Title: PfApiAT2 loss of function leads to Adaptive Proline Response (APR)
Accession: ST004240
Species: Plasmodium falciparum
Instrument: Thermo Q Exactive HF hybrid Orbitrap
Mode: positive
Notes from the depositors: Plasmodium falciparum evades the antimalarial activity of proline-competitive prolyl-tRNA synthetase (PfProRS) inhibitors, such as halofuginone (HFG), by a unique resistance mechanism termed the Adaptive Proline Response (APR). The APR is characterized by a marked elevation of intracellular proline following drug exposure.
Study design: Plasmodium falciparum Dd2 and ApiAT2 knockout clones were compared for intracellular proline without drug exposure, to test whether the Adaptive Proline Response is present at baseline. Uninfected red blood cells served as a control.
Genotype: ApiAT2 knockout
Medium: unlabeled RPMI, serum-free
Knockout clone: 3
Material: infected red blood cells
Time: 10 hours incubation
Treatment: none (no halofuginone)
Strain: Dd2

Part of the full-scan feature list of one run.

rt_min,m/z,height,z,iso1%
9.60,246.181,1.3e6,-,-
9.60,186.213,5.0e5,-,-
9.60,84.081,3.9e5,-,-
9.61,84.960,7.3e5,-,-
9.61,431.133,2.5e5,-,-
9.61,163.133,1.4e6,-,-
9.61,251.054,3.7e5,-,-
9.63,235.080,1.3e6,-,-
9.63,215.088,2.7e5,-,-
9.63,384.187,2.1e6,1,18
9.63,319.072,2.5e5,-,-
9.64,187.218,2.7e5,-,-
9.65,124.087,9.8e5,-,-
9.65,186.213,5.3e5,-,-
9.65,125.987,1.7e6,-,-
9.65,130.086,1.7e6,-,-
9.68,163.133,1.6e6,-,-
9.68,186.230,5.4e5,-,-
9.68,118.065,7.3e5,-,-
9.69,298.150,2.6e5,-,-
9.70,124.087,1.0e6,-,-
9.70,187.218,2.9e5,-,-
9.71,125.986,2.2e6,-,-
9.71,186.213,6.1e5,-,-
9.72,141.066,3.6e5,-,-
9.73,123.056,1.6e6,-,-
9.73,167.013,1.2e6,-,-
9.74,89.107,1.3e6,-,-
9.74,272.106,5.4e5,1,13
9.74,215.089,2.4e5,-,-
9.75,131.163,5.4e5,-,-
9.77,89.107,1.1e6,-,-
9.77,145.105,3.2e5,-,-
9.78,131.163,4.5e5,-,-
9.79,123.081,2.5e5,-,-
9.81,102.128,7.4e5,-,-
9.81,156.077,7.6e5,-,-
9.81,118.065,7.2e5,-,-
9.82,187.218,2.7e5,-,-
9.83,131.163,5.4e5,-,-
9.83,123.056,1.2e6,-,-
9.83,158.154,3.8e5,-,-
9.84,239.106,6.5e5,-,-
9.84,83.060,4.6e5,-,-
9.84,118.123,2.8e5,-,-
9.85,141.958,9.0e5,-,-
9.85,408.130,5.3e5,-,-
9.86,186.214,5.4e5,-,-
9.87,161.128,4.4e5,1,9
9.87,145.051,3.2e5,-,-
9.87,408.632,3.0e5,2,31
9.88,187.218,2.7e5,-,-
9.88,186.213,5.0e5,-,-
9.89,125.986,1.7e6,-,-
9.89,118.086,2.2e6,-,-
9.89,266.109,5.6e5,-,-
9.89,72.081,2.0e6,-,-
9.90,187.218,2.9e5,-,-
9.91,268.110,3.1e5,-,-
9.91,174.160,2.3e6,-,-
9.91,118.086,2.2e6,-,-
9.91,204.134,4.1e5,-,-
9.91,187.218,2.8e5,-,-
9.93,262.139,7.1e5,-,-
9.93,219.134,5.9e5,-,-
9.94,186.213,4.9e5,-,-
9.94,376.255,2.6e5,1,25
9.94,131.162,7.2e5,-,-
9.95,118.087,1.8e6,-,-
9.96,187.218,2.5e5,-,-
9.97,239.139,3.7e5,-,-
9.98,125.986,1.6e6,-,-
9.99,107.070,3.2e5,-,-
10.01,171.149,9.4e5,1,11
10.01,275.207,6.6e5,-,-
10.01,187.218,2.7e5,-,-
10.01,362.758,3.0e5,2,52
10.02,124.087,7.8e5,-,-
10.04,124.087,8.2e5,-,-
10.05,118.086,2.4e6,-,-
10.05,163.133,1.5e6,-,-
10.05,187.218,2.8e5,-,-
10.08,72.081,1.3e6,-,-
10.08,223.634,6.3e5,2,20
10.08,83.060,3.5e5,-,-
10.08,286.105,2.9e5,-,-
10.09,186.213,4.9e5,-,-
10.11,123.056,7.3e5,-,-
10.12,242.158,9.4e5,-,-
10.13,136.589,3.0e5,-,-
10.14,244.111,2.9e5,-,-
10.14,186.213,5.3e5,-,-
10.14,272.171,2.6e5,-,-
10.17,125.986,1.7e6,-,-
10.17,124.087,1.0e6,-,-
10.17,144.982,1.0e6,-,-
10.17,129.139,6.3e5,-,-
10.17,186.230,6.0e5,-,-
10.17,187.218,3.0e5,1,20
10.17,327.681,2.5e5,2,28
10.17,352.073,2.4e5,-,-
10.19,72.081,1.1e6,-,-
10.19,186.214,4.7e5,-,-
10.19,160.023,3.0e5,-,-
10.21,118.065,7.1e5,-,-
10.21,131.162,7.0e5,-,-
10.21,324.212,5.2e5,1,14
10.21,83.060,4.0e5,-,-
10.21,187.218,2.7e5,-,-
10.22,124.087,8.3e5,-,-
10.22,72.081,9.3e5,-,-
10.22,215.618,7.5e5,1,5
10.23,102.128,7.5e5,-,-
10.23,186.213,5.4e5,-,-
10.23,309.228,5.4e5,-,-
10.24,362.758,2.6e5,2,35
10.26,187.218,2.6e5,-,-
10.26,253.129,3.6e5,1,15
10.26,83.060,3.9e5,1,7
10.28,72.081,9.2e5,-,-
10.28,245.168,6.1e5,1,8
10.30,122.587,8.8e5,-,-
10.30,72.081,8.8e5,-,-
10.30,124.087,7.8e5,-,-
10.30,141.958,6.5e5,-,-
10.30,266.147,2.9e5,1,16
10.30,147.113,2.8e5,-,-
10.31,72.081,8.2e5,-,-
10.32,144.982,9.4e5,-,-
10.32,83.060,3.9e5,-,-
10.33,125.986,1.5e6,-,-
10.33,186.213,5.2e5,-,-
10.34,384.771,4.3e5,-,-
10.35,186.213,5.5e5,-,-
10.35,214.079,3.7e5,-,-
10.36,182.985,9.3e5,1,5
10.36,355.154,3.1e5,1,18
10.39,118.086,2.2e6,-,-
10.39,188.115,6.4e5,2,17
10.40,125.986,1.3e6,-,-
10.40,156.149,3.0e5,-,-
10.41,399.144,2.1e6,1,18
10.41,124.087,7.3e5,-,-
10.41,187.218,2.9e5,-,-
10.43,83.060,3.9e5,-,-
10.45,186.214,5.3e5,-,-
10.45,186.233,2.5e5,-,-
10.46,187.218,2.5e5,-,-
10.47,175.144,1.3e6,1,11
10.48,72.081,6.7e5,-,-
10.48,186.214,5.8e5,-,-
10.48,351.205,5.4e5,1,19
10.49,163.133,1.6e6,-,-
10.49,125.986,1.3e6,-,-
10.49,252.144,5.9e5,1,12
10.49,75.100,3.9e5,-,-
10.50,118.087,1.8e6,-,-
10.51,154.134,8.2e5,1,13
10.51,113.107,1.0e6,-,-
10.52,236.079,6.1e5,-,-
10.52,257.172,2.8e5,-,-
10.53,220.105,7.0e5,1,12
10.53,147.076,3.5e5,-,-
10.53,186.214,4.6e5,-,-
10.54,124.087,7.1e5,-,-
10.55,125.986,1.4e6,-,-
10.55,186.213,5.1e5,-,-
10.55,187.218,3.1e5,-,-
10.55,278.207,3.0e5,1,15
10.58,129.139,7.0e5,-,-
10.58,384.771,5.5e5,2,43
10.58,186.214,4.4e5,-,-
10.58,215.088,3.2e5,-,-
10.60,118.086,1.7e6,-,-
10.60,124.087,6.9e5,-,-
10.60,296.065,5.4e5,1,15
10.60,146.154,2.4e5,-,-
10.61,104.107,1.6e6,-,-
10.61,102.128,6.5e5,-,-
10.61,123.081,2.6e5,-,-
10.61,72.081,1.1e6,-,-
10.62,147.169,2.3e6,-,-
10.63,284.171,2.9e5,-,-
10.63,125.986,1.6e6,-,-
10.63,247.212,1.1e6,1,17
10.63,186.213,5.0e5,-,-
10.63,233.197,3.2e5,-,-
10.63,112.112,1.4e6,-,-
10.63,102.128,7.2e5,-,-
10.63,116.071,5.0e5,-,-
10.63,83.060,4.2e5,-,-
10.65,112.112,1.9e6,-,-
10.67,124.087,6.5e5,-,-
10.67,118.086,1.5e6,-,-
10.68,186.213,5.2e5,-,-
10.70,130.142,1.9e6,-,-
10.70,208.087,2.9e5,-,-
10.70,75.092,1.2e6,-,-
10.70,84.081,3.3e5,-,-
10.70,248.090,2.6e5,-,-
10.71,216.096,2.9e5,-,-
10.71,148.165,3.0e5,-,-
10.72,125.986,1.5e6,-,-
10.72,168.147,1.4e6,-,-
10.72,186.230,4.9e5,-,-
10.72,230.117,3.9e5,-,-
10.72,146.367,2.7e5,-,-
10.73,185.116,2.9e5,-,-
10.73,160.023,3.4e5,-,-
10.74,203.223,1.4e6,1,15
10.74,84.081,4.9e5,-,-
10.75,199.188,3.4e5,-,-
10.75,146.176,3.2e5,-,-
10.75,187.218,3.0e5,-,-
10.75,146.185,2.4e5,-,-
10.77,130.142,1.8e6,-,-
10.77,347.228,3.4e5,-,-
10.78,83.060,4.4e5,-,-
10.78,118.086,1.5e6,-,-
10.78,160.181,7.7e5,-,-
10.79,146.159,2.0e6,-,-
10.80,186.213,5.4e5,-,-
10.80,146.155,3.8e5,-,-
10.80,214.079,3.8e5,-,-
10.80,163.133,1.6e6,-,-
10.81,148.172,4.2e5,-,-
10.81,146.160,1.7e6,-,-
10.82,203.186,3.4e5,-,-
10.82,619.018,2.6e5,3,94
10.83,186.215,5.2e5,-,-
10.83,289.158,2.9e5,-,-
10.86,118.086,1.5e6,-,-
10.86,146.159,1.3e6,-,-
10.86,146.172,1.2e6,-,-
10.86,146.174,5.0e5,-,-
10.87,186.209,2.4e5,-,-
10.87,118.086,1.5e6,-,-
10.88,130.142,1.1e6,-,-
10.88,285.334,2.5e5,-,-
10.90,186.213,5.1e5,-,-
10.90,236.168,4.0e5,-,-
10.93,214.081,3.3e5,-,-
10.93,163.133,1.6e6,-,-
10.93,186.213,5.7e5,-,-
10.93,212.104,5.6e5,-,-
10.93,83.060,4.3e5,-,-
10.93,187.218,3.0e5,-,-
10.94,130.142,1.0e6,-,-
10.95,118.065,7.7e5,-,-
10.95,118.086,1.4e6,-,-
10.98,186.213,6.1e5,-,-
10.98,321.700,2.0e6,2,36
10.98,118.086,1.6e6,-,-
10.98,146.159,1.1e6,-,-
10.99,293.189,3.0e5,2,30
10.99,146.160,9.8e5,-,-
11.00,186.215,5.6e5,-,-
11.00,75.100,3.8e5,-,-
11.01,246.181,2.0e6,1,15
11.01,123.594,5.6e5,-,-
11.03,112.112,2.7e6,-,-
11.03,124.087,5.7e5,1,9
11.04,118.086,1.6e6,-,-
11.05,72.081,2.7e6,-,-
11.05,184.986,2.6e5,-,-
11.06,187.218,2.9e5,-,-
11.07,145.965,2.4e5,-,-
11.08,141.958,1.0e6,-,-
11.08,112.112,2.5e6,-,-
11.09,72.081,2.5e6,-,-
11.09,300.197,3.0e5,-,-
11.10,163.133,1.5e6,-,-
11.12,130.142,6.7e5,-,-
11.13,148.171,3.4e5,-,-
11.16,72.081,2.4e6,-,-
11.16,146.160,6.3e5,-,-
11.17,118.086,1.6e6,-,-
11.17,146.159,7.7e5,-,-
11.17,72.081,2.5e6,-,-
11.18,245.233,3.2e5,-,-
11.19,116.071,4.8e5,-,-
11.19,239.106,3.7e5,-,-
11.19,187.218,3.0e5,-,-
11.20,214.098,3.0e5,-,-
11.21,243.645,3.4e5,2,21
11.21,184.063,8.0e5,-,-
11.22,90.091,3.1e5,-,-
11.22,86.096,2.9e5,-,-
11.22,484.276,1.1e6,1,27
11.22,112.112,2.4e6,-,-
11.22,125.986,1.5e6,-,-
11.22,146.159,7.9e5,-,-
11.22,214.080,3.5e5,-,-
11.23,283.997,2.4e5,-,-
11.23,184.359,2.9e5,-,-
11.25,148.171,2.7e5,-,-
11.25,112.112,2.0e6,-,-
11.26,86.096,2.4e5,-,-
11.26,214.079,3.5e5,-,-
11.26,125.000,3.5e5,-,-
11.26,215.088,2.9e5,-,-
11.26,146.160,6.8e5,-,-
11.26,214.100,3.5e5,-,-
11.27,72.081,2.1e6,-,-
11.27,222.029,6.5e5,-,-
11.27,203.046,2.4e5,-,-
11.27,389.120,1.7e6,1,13
11.27,329.230,6.3e5,1,17
11.28,112.113,1.7e6,-,-
11.28,185.070,7.7e5,-,-
11.28,146.981,4.2e5,-,-
11.29,268.025,2.9e5,-,-
11.30,184.065,1.6e6,-,-
11.32,72.081,2.1e6,-,-
11.32,146.159,6.6e5,-,-
11.32,84.960,5.3e5,-,-
11.32,214.100,3.1e5,-,-
11.34,214.079,3.7e5,-,-
11.34,184.060,3.4e5,-,-
11.34,186.213,6.0e5,-,-
11.34,228.037,4.6e5,-,-
11.34,184.088,2.8e5,-,-
11.36,214.099,3.4e5,-,-
11.36,187.218,3.0e5,-,-
11.37,112.112,2.2e6,-,-
11.37,214.079,3.5e5,-,-
11.38,163.133,1.6e6,-,-
11.38,72.081,2.0e6,-,-
11.39,184.986,2.4e5,-,-
11.40,75.100,3.9e5,-,-
11.40,214.099,3.6e5,-,-
11.42,184.065,7.8e5,-,-
11.45,72.081,1.8e6,-,-
11.46,130.086,1.0e6,1,9
11.46,124.087,5.8e5,-,-
11.46,190.157,3.7e5,-,-
11.47,187.218,2.9e5,-,-
11.47,146.159,5.7e5,-,-
11.49,214.647,7.2e5,2,15
11.49,161.165,6.3e5,1,9
11.49,186.230,5.9e5,-,-
11.51,146.159,5.7e5,-,-
11.51,214.079,3.7e5,-,-
11.51,187.218,3.0e5,1,20
11.52,72.081,1.9e6,-,-
11.53,83.060,4.4e5,-,-
11.54,118.086,1.4e6,-,-
11.54,186.228,5.7e5,-,-
11.56,186.213,5.7e5,-,-
11.56,72.081,1.8e6,-,-
11.57,187.218,3.1e5,-,-
11.57,422.128,3.6e5,-,-
11.60,72.081,1.7e6,-,-
11.60,186.213,5.3e5,-,-
11.60,146.159,5.3e5,-,-
11.60,214.079,3.9e5,-,-
11.61,146.154,2.5e5,-,-
11.63,252.163,1.2e6,2,25
11.63,146.160,4.1e5,-,-
11.64,72.081,1.8e6,-,-
11.65,112.112,1.6e6,-,-
11.65,187.218,3.3e5,-,-
11.65,104.107,7.4e5,-,-
11.67,179.627,3.1e5,-,-
11.67,125.986,1.4e6,1,4
11.67,186.213,6.2e5,-,-
11.67,187.218,3.0e5,-,-
11.67,184.065,2.4e5,-,-
11.69,118.086,1.4e6,-,-
11.69,72.081,1.6e6,-,-
11.71,146.159,4.7e5,-,-
11.71,489.114,1.1e6,1,20
11.71,112.112,1.4e6,-,-
11.72,72.081,1.5e6,-,-
11.74,112.112,1.4e6,-,-
11.74,215.088,3.0e5,-,-
11.75,72.081,1.7e6,-,-
11.75,143.997,3.9e5,-,-
11.75,104.107,4.3e5,-,-
11.76,118.086,1.5e6,-,-
11.77,114.092,4.1e5,-,-
11.78,72.081,1.4e6,-,-
11.78,146.159,4.7e5,-,-
11.78,187.218,2.8e5,-,-
11.78,112.112,1.4e6,-,-
11.80,72.081,1.7e6,-,-
11.80,186.213,5.5e5,-,-
11.80,124.087,5.1e5,-,-
11.82,141.958,7.1e5,-,-
11.82,107.070,3.5e5,-,-
11.82,118.086,1.6e6,-,-
11.83,124.087,4.9e5,-,-
11.84,146.159,4.8e5,-,-
11.84,186.233,2.4e5,-,-
11.84,186.213,6.0e5,-,-
11.84,187.218,3.2e5,-,-
11.86,118.086,1.4e6,-,-
11.87,163.133,1.6e6,-,-
11.87,72.081,1.4e6,-,-
11.88,125.986,1.1e6,-,-
